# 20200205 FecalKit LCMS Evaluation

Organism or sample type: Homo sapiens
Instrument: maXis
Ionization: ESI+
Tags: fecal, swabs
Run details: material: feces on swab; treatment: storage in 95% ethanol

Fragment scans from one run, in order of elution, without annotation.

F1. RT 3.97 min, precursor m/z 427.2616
(116.0444 4), (150.0657 4), (167.0574 3),
(180.0835 10), (181.0831 3), (192.0812 3),
(257.1415 4), (293.1754 7), (305.1674 4),
(308.0601 4), (405.6894 3), (425.2040 5),
(425.2457 3), (427.2630 100)

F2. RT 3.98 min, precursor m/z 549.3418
(225.1218 4), (226.1291 2), (227.1383 3),
(241.1543 3), (271.1311 4), (285.1473 3),
(299.1638 41), (300.1712 60), (301.1757 14),
(424.2541 8), (425.2606 10), (426.2673 4),
(547.3277 3), (549.3425 100)

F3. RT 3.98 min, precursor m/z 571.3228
(129.0781 7), (148.0905 8), (180.0848 20),
(293.1793 12), (321.1516 11), (322.1562 29),
(323.1627 21), (446.2335 14), (447.2364 9),
(448.2456 16), (569.2695 12), (569.3203 9),
(569.3709 8), (571.3293 100)

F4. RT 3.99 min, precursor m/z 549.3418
(225.1225 4), (226.1286 3), (227.1373 3),
(241.1539 3), (271.1304 4), (285.1472 3),
(299.1639 40), (300.1712 62), (301.1749 13),
(424.2537 7), (425.2607 10), (426.2676 3),
(547.3253 2), (549.3422 100)

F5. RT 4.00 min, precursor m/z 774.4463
(166.0665 4), (180.0822 21), (197.0897 12),
(257.1150 3), (343.1525 4), (345.1696 9),
(357.1726 55), (358.1758 8), (359.1868 4),
(482.2582 5), (649.3583 25), (650.3623 9),
(651.3689 4), (774.4463 100)

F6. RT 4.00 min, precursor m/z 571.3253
(148.0530 12), (180.0819 8), (277.1513 7),
(300.1683 6), (305.1751 10), (321.1479 21),
(322.1528 21), (323.1618 20), (446.2354 25),
(447.2487 17), (448.2494 16), (449.2537 5),
(528.3336 6), (571.3254 100)

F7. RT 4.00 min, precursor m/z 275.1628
(83.0542 13), (122.0700 19), (124.0489 13),
(126.0653 23), (150.0687 100), (169.0545 10),
(197.0883 12), (217.0428 7), (225.1193 7),
(238.1349 8), (239.1392 7), (241.1521 7),
(259.2004 8), (275.1638 37)

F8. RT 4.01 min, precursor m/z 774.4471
(180.0824 14), (197.0881 12), (345.1707 11),
(357.1718 47), (358.1769 8), (470.2577 3),
(482.2617 6), (483.2682 3), (595.3519 2),
(649.3619 20), (650.3658 8), (651.3756 2),
(772.4293 4), (774.4460 100)

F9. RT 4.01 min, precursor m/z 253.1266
(132.0747 2), (137.0361 3), (140.0232 2),
(147.0223 3), (171.0292 4), (181.0517 3),
(186.0574 2), (188.0029 2), (207.0490 7),
(208.0092 2), (210.8966 2), (220.0713 2),
(233.1172 4), (253.1273 100)

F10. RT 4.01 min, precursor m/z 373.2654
(81.0396 7), (133.0788 6), (145.0782 13),
(159.0969 14), (161.1114 7), (171.0965 7),
(173.1127 11), (199.1288 7), (213.1498 12),
(313.2083 6), (337.2464 14), (355.2525 100),
(356.2568 26), (373.2664 64)

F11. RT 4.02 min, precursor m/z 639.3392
(166.0664 2), (168.0450 7), (180.0824 100),
(181.0860 12), (305.1747 15), (306.1786 2),
(345.1709 5), (347.1514 96), (348.1548 18),
(349.1569 2), (470.2607 9), (471.2639 2),
(636.3426 3), (639.3385 23)

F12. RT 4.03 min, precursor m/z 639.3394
(168.0452 6), (180.0825 100), (181.0860 12),
(305.1759 16), (306.1791 3), (345.1716 6),
(347.1515 96), (348.1550 20), (349.1584 3),
(470.2619 9), (471.2643 2), (639.3401 24)

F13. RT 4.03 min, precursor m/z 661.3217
(148.0504 6), (180.0830 20), (202.0658 23),
(203.0688 4), (305.1764 4), (315.1562 31),
(316.1602 4), (327.1577 13), (347.1505 6),
(357.1334 47), (358.1354 12), (367.1531 6),
(369.1349 8), (661.3224 100)

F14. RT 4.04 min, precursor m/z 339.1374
(138.0676 5), (168.0439 6), (168.0849 7),
(180.0824 100), (181.0846 15), (189.9992 17),
(192.0147 7), (206.0341 13), (208.0109 34),
(220.0134 7), (224.0450 8), (226.0222 20),
(244.0363 7), (331.1191 9)

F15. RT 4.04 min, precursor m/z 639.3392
(168.0449 6), (180.0822 89), (181.0853 11),
(305.1748 15), (306.1765 3), (345.1711 6),
(347.1512 100), (348.1542 19), (349.1578 3),
(470.2607 8), (639.3395 25)

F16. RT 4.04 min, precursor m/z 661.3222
(148.0488 6), (180.0823 28), (202.0664 29),
(203.0690 5), (315.1595 27), (316.1590 8),
(327.1574 17), (328.1613 5), (347.1486 5),
(357.1342 78), (358.1368 20), (367.1561 7),
(369.1331 11), (661.3224 100)

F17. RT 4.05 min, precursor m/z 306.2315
(80.0183 11), (83.0565 1), (97.0723 1),
(126.0667 1), (149.1077 1), (180.0826 7),
(181.0820 1), (182.0930 1), (250.1744 1),
(306.2314 100)

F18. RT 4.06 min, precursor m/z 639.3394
(168.0446 7), (180.0824 100), (181.0862 12),
(305.1748 12), (306.1786 3), (345.1704 6),
(347.1516 78), (348.1550 15), (349.1603 3),
(470.2609 9), (639.3394 19)

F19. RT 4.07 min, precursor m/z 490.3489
(159.0973 3), (161.1122 11), (165.0713 3),
(180.0817 4), (255.1983 7), (273.2087 21),
(274.2098 4), (371.2494 5), (383.2884 12),
(412.3152 11), (430.3276 48), (431.3289 15),
(472.3365 7), (490.3497 100)

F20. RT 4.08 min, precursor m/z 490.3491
(159.0955 3), (161.1113 12), (180.0826 3),
(255.1965 10), (273.2082 19), (274.2108 6),
(383.2865 10), (412.3153 12), (413.3182 5),
(430.3262 54), (431.3296 16), (472.3389 9),
(473.3435 3), (490.3498 100)

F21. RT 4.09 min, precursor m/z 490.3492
(161.1106 9), (255.1963 7), (273.2080 13),
(274.2126 4), (383.2877 7), (412.3145 9),
(413.3166 3), (430.3265 40), (431.3289 11),
(432.3327 2), (472.3384 7), (473.3428 3),
(487.2596 2), (490.3492 100)

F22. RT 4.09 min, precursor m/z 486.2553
(161.1109 17), (180.0820 11), (182.0611 9),
(255.1963 22), (273.2074 35), (345.1361 13),
(346.1435 10), (361.1674 24), (362.1693 9),
(383.2867 21), (412.3147 28), (430.3260 80),
(472.3386 18), (486.2567 100)

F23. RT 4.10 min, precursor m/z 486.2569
(161.1115 25), (180.0846 5), (182.0611 7),
(255.1959 18), (273.2086 23), (287.1281 7),
(345.1333 7), (346.1447 9), (361.1675 17),
(383.2862 16), (412.3134 18), (430.3259 65),
(472.3395 9), (486.2562 100)

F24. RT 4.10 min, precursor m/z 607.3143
(86.0671 8), (148.0533 30), (150.0703 27),
(166.0657 100), (168.0809 36), (180.0815 22),
(273.1506 15), (275.1624 17), (291.1584 67),
(292.1621 8), (293.1755 47), (357.1367 7),
(482.2313 7), (607.3112 42)

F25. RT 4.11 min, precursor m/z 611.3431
(148.0534 7), (150.0695 41), (166.0652 17),
(168.0811 67), (169.0843 9), (180.0815 31),
(275.1608 32), (291.1590 8), (292.1621 12),
(293.1739 100), (294.1788 26), (305.1720 11),
(609.3262 18), (611.3426 87)

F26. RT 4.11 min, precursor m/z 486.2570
(121.0387 10), (147.0943 13), (161.0755 8),
(161.1108 38), (180.0808 10), (255.1951 21),
(273.2095 50), (287.1263 10), (361.1674 23),
(383.2863 29), (412.3138 38), (430.3242 100),
(472.3385 15), (486.2565 74)

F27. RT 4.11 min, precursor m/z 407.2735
(147.0906 17), (168.0812 32), (180.0826 58),
(181.0864 20), (229.1416 18), (275.1834 24),
(335.2243 22), (353.2368 100), (354.2412 32),
(371.2485 62), (372.2565 18), (389.2578 59),
(405.1781 26), (407.2739 72)

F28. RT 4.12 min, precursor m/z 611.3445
(150.0689 29), (151.0731 4), (168.0813 70),
(169.0845 8), (180.0825 29), (275.1623 21),
(291.1610 5), (293.1743 100), (294.1776 21),
(305.1779 5), (321.1704 7), (593.3348 6),
(609.3220 7), (611.3463 81)

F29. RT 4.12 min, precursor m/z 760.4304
(180.0850 10), (303.1600 3), (306.1774 4),
(343.1558 100), (344.1563 21), (345.1607 5),
(454.2298 3), (456.2420 5), (468.2427 19),
(469.2462 4), (472.2494 10), (595.3437 4),
(745.2895 3), (760.4333 51)

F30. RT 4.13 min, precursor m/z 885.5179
(180.0833 10), (343.1550 26), (344.1586 9),
(466.2309 8), (468.2457 15), (510.2532 12),
(593.3294 7), (595.3444 7), (635.3430 18),
(760.4241 11), (761.4349 9), (882.4857 10),
(883.4913 18), (885.5121 100)

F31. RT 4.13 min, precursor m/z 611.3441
(108.0551 6), (150.0686 30), (151.0725 6),
(168.0814 69), (180.0827 24), (181.0851 5),
(233.1479 4), (275.1628 22), (293.1742 100),
(294.1785 15), (305.1783 10), (321.1697 13),
(609.3185 7), (611.3450 88)

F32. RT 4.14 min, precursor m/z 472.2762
(124.0490 3), (126.0652 7), (131.0623 3),
(133.0782 3), (159.0932 3), (168.0788 3),
(180.0824 100), (181.0847 12), (201.1080 3),
(201.1405 3), (305.1743 28), (306.1758 3),
(345.1706 4), (415.3144 3)

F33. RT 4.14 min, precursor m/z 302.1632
(84.0497 4), (86.0668 11), (112.0494 21),
(123.0190 8), (141.0474 8), (164.0861 7),
(169.0442 12), (179.1094 6), (180.0828 17),
(215.0518 11), (216.0568 5), (243.1367 8),
(300.1483 23), (302.1633 100)

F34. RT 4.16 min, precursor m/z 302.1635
(112.0488 11), (123.0190 17), (138.0687 5),
(141.0455 5), (169.0443 6), (179.1114 10),
(180.0822 7), (215.0527 11), (215.1010 4),
(227.1020 4), (237.1729 7), (243.1340 19),
(300.1454 8), (302.1643 100)

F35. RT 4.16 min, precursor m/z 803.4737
(148.0891 21), (180.0822 100), (303.1595 45),
(374.1957 13), (387.2063 32), (388.2155 21),
(499.2908 22), (500.2975 12), (501.3024 27),
(511.2865 54), (512.2915 25), (513.3049 38),
(514.3067 22), (803.4758 31)

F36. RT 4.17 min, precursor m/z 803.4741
(148.0892 12), (180.0820 100), (303.1574 22),
(374.1999 25), (387.2056 35), (388.2201 19),
(499.2935 21), (500.2964 11), (501.3011 27),
(511.2881 53), (512.2873 16), (513.3038 54),
(514.3083 16), (803.4717 29)

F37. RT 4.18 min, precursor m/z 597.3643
(166.0666 18), (180.0824 88), (181.0836 7),
(245.1500 7), (287.1644 10), (305.1769 30),
(306.1744 12), (345.1710 63), (346.1763 13),
(430.2646 76), (431.2690 19), (470.2603 39),
(471.2656 21), (595.3499 100)

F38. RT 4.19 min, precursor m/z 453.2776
(126.0650 4), (168.0824 5), (173.1124 3),
(180.0822 12), (181.0870 3), (294.1700 2),
(303.1345 3), (351.2456 3), (375.2474 4),
(393.2476 4), (406.2955 5), (415.3062 4),
(451.2615 3), (453.2778 100)

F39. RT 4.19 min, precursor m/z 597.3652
(166.0653 16), (180.0819 77), (181.0865 9),
(245.1503 11), (285.1503 7), (305.1744 35),
(345.1710 57), (346.1764 16), (430.2635 86),
(431.2668 32), (470.2613 50), (471.2674 17),
(595.3467 100), (597.3569 13)

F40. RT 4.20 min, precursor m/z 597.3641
(162.0699 5), (166.0660 14), (180.0826 59),
(181.0838 7), (287.1629 6), (305.1737 22),
(306.1811 6), (345.1713 49), (346.1742 16),
(430.2643 50), (431.2701 18), (470.2607 52),
(471.2629 18), (595.3483 100)

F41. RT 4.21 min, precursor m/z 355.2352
(95.0223 53), (126.0658 85), (135.0559 58),
(145.0816 85), (174.0756 56), (179.0849 58),
(197.1159 54), (205.0804 68), (212.0965 57),
(251.0335 100), (253.1468 54), (271.1521 56),
(293.0094 55), (304.1211 57)

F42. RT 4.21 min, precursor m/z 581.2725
(140.0834 8), (180.0813 16), (223.0802 8),
(246.0973 9), (303.1554 9), (305.1758 24),
(306.1786 9), (538.2474 10), (547.3173 8),
(578.2965 9), (578.6958 10), (579.2573 15),
(579.3669 8), (581.2760 100)

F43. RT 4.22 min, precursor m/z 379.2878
(147.0586 4), (163.0541 5), (175.0548 8),
(175.0921 4), (189.0762 4), (203.0915 4),
(245.1723 5), (273.1716 8), (344.2516 17),
(345.2515 7), (361.2773 91), (362.2805 28),
(377.2326 6), (379.2888 100)

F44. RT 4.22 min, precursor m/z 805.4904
(148.0892 25), (180.0823 100), (181.0840 8),
(209.1113 12), (305.1751 18), (343.1936 18),
(388.2141 36), (389.2198 10), (501.3044 42),
(502.3067 15), (511.2896 7), (513.3035 76),
(514.3074 27), (805.4888 22)

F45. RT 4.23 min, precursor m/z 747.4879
(134.0716 15), (180.0811 100), (181.0858 13),
(206.0642 8), (305.1728 17), (329.1387 12),
(443.3018 20), (455.2980 13), (456.3082 9),
(595.3503 9), (619.3263 12), (744.4037 30),
(745.3985 17), (747.4843 12)

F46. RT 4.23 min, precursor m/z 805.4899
(148.0893 14), (180.0821 84), (181.0852 10),
(209.1118 12), (305.1750 21), (343.1922 17),
(388.2151 32), (501.3036 50), (502.3078 17),
(511.2823 6), (513.3042 100), (514.3073 28),
(597.3642 7), (805.4884 22)

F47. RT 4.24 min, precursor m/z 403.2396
(121.0623 4), (126.0669 5), (148.0890 15),
(168.0813 34), (180.0826 100), (181.0851 9),
(209.1124 8), (293.1735 22), (294.1761 6),
(303.1602 4), (305.1743 15), (343.1928 11),
(388.2162 15), (389.2161 7)

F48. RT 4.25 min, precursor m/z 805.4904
(148.0888 19), (180.0820 85), (209.1108 18),
(305.1749 25), (343.1929 14), (388.2152 36),
(389.2162 9), (501.3046 68), (502.3054 20),
(513.3057 100), (514.3087 29), (515.3105 6),
(597.3685 9), (805.4857 35)

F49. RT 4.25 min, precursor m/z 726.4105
(120.0556 3), (136.0878 6), (162.0714 6),
(180.0823 70), (181.0862 8), (295.1096 3),
(305.1776 11), (309.1328 100), (310.1356 13),
(422.2191 4), (432.2131 6), (434.2253 40),
(435.2281 19), (726.4178 17)

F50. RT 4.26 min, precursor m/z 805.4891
(148.0893 21), (180.0824 76), (181.0854 9),
(209.1112 14), (305.1755 20), (343.1913 15),
(388.2149 27), (389.2229 7), (501.3037 57),
(502.3077 17), (513.3061 100), (514.3064 30),
(597.3604 8), (805.4908 22)

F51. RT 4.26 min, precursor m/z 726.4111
(136.0879 4), (180.0822 69), (181.0840 5),
(275.1647 4), (305.1729 5), (309.1341 100),
(310.1373 16), (420.2118 5), (422.2262 5),
(432.2058 7), (434.2227 29), (435.2271 11),
(596.3547 3), (726.4103 12)

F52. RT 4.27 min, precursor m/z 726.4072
(162.0697 9), (180.0813 83), (181.0845 7),
(293.1748 7), (305.1729 12), (309.1338 100),
(310.1386 19), (311.1172 7), (432.2085 10),
(434.2229 85), (435.2270 18), (470.2646 8),
(724.3934 7), (726.4124 25)

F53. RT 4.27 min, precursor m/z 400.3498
(84.0512 3), (108.0553 4), (148.0895 5),
(161.1099 4), (168.0807 6), (169.0808 4),
(180.0827 38), (209.1121 4), (293.1720 7),
(305.1739 5), (343.1913 4), (388.2184 5),
(398.3341 25), (400.3503 100)

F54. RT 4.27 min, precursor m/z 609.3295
(180.0830 47), (289.1413 14), (301.1431 12),
(305.1730 11), (315.0367 23), (317.1416 19),
(331.1544 25), (343.1557 12), (484.2403 76),
(485.2489 18), (486.2483 17), (607.2922 13),
(607.3370 10), (609.3256 100)

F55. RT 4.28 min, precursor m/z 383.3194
(81.0401 12), (123.0166 10), (168.0819 11),
(180.0790 15), (198.0161 10), (301.1993 12),
(348.2779 37), (349.2826 20), (363.2755 17),
(365.3105 100), (366.3156 26), (367.2387 11),
(381.3054 11), (383.3188 21)

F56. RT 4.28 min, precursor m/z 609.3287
(168.0811 15), (180.0814 48), (271.1315 20),
(301.1452 26), (303.1650 16), (305.1740 21),
(315.0428 45), (317.1424 46), (331.1566 57),
(484.2418 52), (485.2400 21), (486.2540 23),
(607.2393 20), (609.3278 100)

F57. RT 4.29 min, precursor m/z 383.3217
(161.1107 9), (180.0832 21), (181.0909 10),
(203.1615 6), (260.1129 8), (262.0793 7),
(305.1803 8), (348.2833 25), (349.2800 6),
(365.3069 100), (366.3112 24), (381.1682 10),
(381.3047 10), (383.3172 12)

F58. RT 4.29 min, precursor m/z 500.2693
(148.0876 18), (150.0749 11), (168.0796 14),
(180.0810 64), (287.1216 14), (287.1635 14),
(303.1603 12), (315.1657 15), (345.1340 39),
(346.1400 25), (347.1436 18), (481.2512 12),
(498.2495 15), (500.2715 100)

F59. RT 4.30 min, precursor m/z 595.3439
(166.0649 11), (179.0986 10), (180.0818 84),
(181.0808 10), (285.1504 9), (301.1432 10),
(303.1595 42), (304.1691 8), (305.1759 16),
(345.1714 59), (470.2599 56), (471.2644 24),
(593.3289 7), (595.3488 100)

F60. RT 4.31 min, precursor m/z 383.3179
(135.0945 9), (147.0932 8), (179.0696 8),
(180.0812 22), (206.1322 9), (210.1061 7),
(297.1251 8), (305.1687 7), (348.2790 37),
(350.2756 6), (365.3085 100), (366.3119 12),
(381.3048 21), (383.3174 19)
